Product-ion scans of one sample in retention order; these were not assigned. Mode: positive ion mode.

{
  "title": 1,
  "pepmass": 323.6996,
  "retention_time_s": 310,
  "m_z": [180.139, 184.077, 274.972, 277.014, 304.096, 304.981, 305.995, 306.208, 307.133],
  "height": [5, 6, 10, 4, 11, 100, 15, 19, 9]
}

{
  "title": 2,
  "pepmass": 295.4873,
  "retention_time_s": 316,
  "m_z": [178.147, 207.117, 225.053, 225.962, 236.028, 256.804, 265.772, 266.268, 276.149, 277.117],
  "height": [23, 13, 12, 14, 29, 12, 13, 13, 56, 100]
}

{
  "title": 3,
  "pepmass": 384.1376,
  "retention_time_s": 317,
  "m_z": [204.178, 205.197, 222.167, 223.161],
  "height": [28, 4, 100, 14]
}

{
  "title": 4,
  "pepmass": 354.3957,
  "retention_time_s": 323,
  "m_z": [189.165, 276.101, 336.161, 337.168],
  "height": [12, 11, 100, 18]
}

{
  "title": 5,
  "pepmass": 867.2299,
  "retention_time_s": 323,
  "m_z": [394.346, 412.332, 413.345, 414.308, 720.422, 721.373, 722.376, 723.443, 850.430, 864.482],
  "height": [5, 32, 13, 13, 100, 46, 70, 16, 13, 8]
}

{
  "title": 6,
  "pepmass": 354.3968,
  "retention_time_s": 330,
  "m_z": [189.109, 276.148, 307.113, 317.124, 335.113, 336.133, 337.141],
  "height": [17, 18, 19, 5, 6, 100, 22]
}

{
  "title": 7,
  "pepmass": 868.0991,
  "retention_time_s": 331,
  "m_z": [414.327, 415.339, 576.330, 722.447, 723.386, 724.413, 866.427],
  "height": [26, 6, 5, 100, 41, 7, 7]
}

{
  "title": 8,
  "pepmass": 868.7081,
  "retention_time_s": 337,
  "m_z": [412.313, 414.372, 704.467, 720.407, 722.428, 723.412, 724.459, 850.486, 851.441, 866.502],
  "height": [8, 18, 8, 11, 100, 45, 10, 73, 39, 20]
}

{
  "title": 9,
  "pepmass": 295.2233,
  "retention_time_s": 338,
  "m_z": [101.071, 117.114, 183.037, 233.100, 257.196, 259.026, 265.138, 274.952, 275.203, 277.106],
  "height": [100, 16, 25, 19, 30, 33, 23, 60, 34, 32]
}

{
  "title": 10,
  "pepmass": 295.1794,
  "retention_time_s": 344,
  "m_z": [101.087, 121.108, 194.959, 217.066, 249.120, 265.164, 269.272, 275.146, 276.080, 277.179],
  "height": [22, 26, 20, 24, 46, 18, 20, 100, 38, 39]
}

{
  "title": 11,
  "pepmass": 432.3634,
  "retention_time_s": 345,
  "m_z": [209.016, 251.197, 301.069, 412.211, 413.214, 414.279, 415.238, 416.200, 416.897, 430.313],
  "height": [14, 40, 14, 24, 29, 40, 40, 25, 14, 100]
}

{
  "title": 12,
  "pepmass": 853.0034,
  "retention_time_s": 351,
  "m_z": [398.308, 399.289, 706.425, 707.402, 708.361],
  "height": [19, 7, 100, 45, 9]
}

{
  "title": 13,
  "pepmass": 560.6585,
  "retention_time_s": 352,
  "m_z": [326.303, 366.247, 380.256, 385.268, 398.264, 399.302, 400.341],
  "height": [4, 9, 16, 5, 100, 41, 9]
}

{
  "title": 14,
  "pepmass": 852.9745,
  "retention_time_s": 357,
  "m_z": [398.327, 399.310, 688.435, 706.444, 707.400, 708.432, 850.457],
  "height": [24, 6, 4, 100, 46, 10, 7]
}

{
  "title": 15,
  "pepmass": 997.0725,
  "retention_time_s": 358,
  "m_z": [706.460, 734.420, 764.461, 834.519, 835.504, 852.505, 853.485, 854.484, 978.526, 979.576],
  "height": [23, 31, 42, 74, 26, 100, 49, 17, 51, 24]
}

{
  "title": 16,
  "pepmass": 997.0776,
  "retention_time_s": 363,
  "m_z": [706.440, 734.461, 764.411, 834.517, 835.499, 852.525, 853.473, 854.506, 978.550, 979.523],
  "height": [19, 23, 28, 57, 27, 100, 50, 17, 45, 24]
}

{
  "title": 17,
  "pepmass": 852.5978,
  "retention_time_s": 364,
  "m_z": [398.338, 588.399, 618.356, 688.392, 689.372, 706.414, 707.400, 708.408, 832.472, 850.399],
  "height": [18, 7, 10, 16, 7, 100, 45, 11, 13, 12]
}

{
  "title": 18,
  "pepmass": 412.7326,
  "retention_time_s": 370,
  "m_z": [250.296, 326.117, 352.376, 376.190, 380.296, 382.236, 393.122, 394.273, 395.189, 396.308],
  "height": [30, 33, 49, 27, 38, 37, 48, 47, 46, 100]
}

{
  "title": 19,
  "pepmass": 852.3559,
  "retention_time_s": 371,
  "m_z": [398.354, 399.392, 688.389, 706.415, 707.404, 708.465, 850.480],
  "height": [24, 4, 7, 100, 46, 9, 4]
}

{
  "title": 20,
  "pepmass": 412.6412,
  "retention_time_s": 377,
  "m_z": [173.170, 208.234, 232.114, 267.143, 382.209, 394.250, 395.176, 396.264, 397.202, 397.453],
  "height": [27, 26, 36, 98, 48, 32, 28, 27, 100, 33]
}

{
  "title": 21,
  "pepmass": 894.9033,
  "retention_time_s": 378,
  "m_z": [398.381, 706.432, 707.430, 734.465, 735.413, 748.466, 749.407, 750.450, 834.495, 835.448],
  "height": [34, 65, 26, 73, 22, 100, 56, 16, 94, 35]
}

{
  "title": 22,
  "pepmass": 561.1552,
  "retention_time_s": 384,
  "m_z": [185.116, 199.130, 200.153, 209.128, 217.103, 227.126, 245.123, 246.146, 263.131, 281.086],
  "height": [23, 63, 9, 9, 14, 19, 100, 18, 50, 68]
}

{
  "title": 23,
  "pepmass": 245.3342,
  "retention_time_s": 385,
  "m_z": [131.138, 145.134, 157.080, 159.111, 173.148, 185.116, 199.115, 209.106, 217.130, 227.130],
  "height": [11, 11, 10, 13, 9, 39, 100, 12, 15, 45]
}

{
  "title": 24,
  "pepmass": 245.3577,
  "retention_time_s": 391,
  "m_z": [131.065, 157.123, 159.096, 183.074, 185.159, 199.152, 201.176, 209.134, 217.160, 227.124],
  "height": [9, 9, 15, 9, 40, 100, 10, 10, 12, 43]
}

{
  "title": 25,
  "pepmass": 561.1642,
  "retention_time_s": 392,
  "m_z": [199.113, 245.038, 263.153, 281.080, 398.293, 489.765, 541.251, 542.289, 543.180, 544.256],
  "height": [56, 63, 56, 40, 100, 63, 53, 76, 70, 59]
}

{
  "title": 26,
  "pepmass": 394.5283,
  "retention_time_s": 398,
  "m_z": [133.082, 237.016, 249.061, 314.087, 332.013, 350.154, 375.150, 376.184, 378.267, 379.202],
  "height": [42, 49, 61, 58, 46, 53, 79, 100, 53, 86]
}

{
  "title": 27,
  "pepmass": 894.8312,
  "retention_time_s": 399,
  "m_z": [380.380, 579.232, 580.357, 615.228, 734.429, 748.427, 749.409, 834.445, 874.426, 875.284],
  "height": [11, 24, 12, 15, 17, 100, 40, 23, 14, 18]
}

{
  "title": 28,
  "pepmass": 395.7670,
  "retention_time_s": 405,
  "m_z": [133.076, 201.213, 232.139, 251.119, 350.286, 363.116, 376.189, 377.269, 381.306, 382.329],
  "height": [21, 23, 24, 22, 31, 29, 23, 32, 100, 17]
}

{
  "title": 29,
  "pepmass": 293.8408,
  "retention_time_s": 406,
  "m_z": [109.129, 125.090, 137.154, 153.069, 155.066, 159.143, 193.027, 208.091, 243.064, 275.185],
  "height": [12, 10, 10, 10, 22, 8, 10, 100, 9, 15]
}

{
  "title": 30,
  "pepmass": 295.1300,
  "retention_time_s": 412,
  "m_z": [125.140, 137.117, 147.152, 155.013, 175.013, 189.086, 193.052, 208.120, 217.147, 277.108],
  "height": [15, 21, 16, 23, 11, 19, 36, 37, 12, 100]
}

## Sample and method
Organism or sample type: Fungi
Mass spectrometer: amaZon X
Preparation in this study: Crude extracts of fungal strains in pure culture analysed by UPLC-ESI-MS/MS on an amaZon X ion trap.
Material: crude extract of pure fungal culture
Method: UPLC-ESI-MS/MS, amaZon X
Setting: root endosphere isolate
Study: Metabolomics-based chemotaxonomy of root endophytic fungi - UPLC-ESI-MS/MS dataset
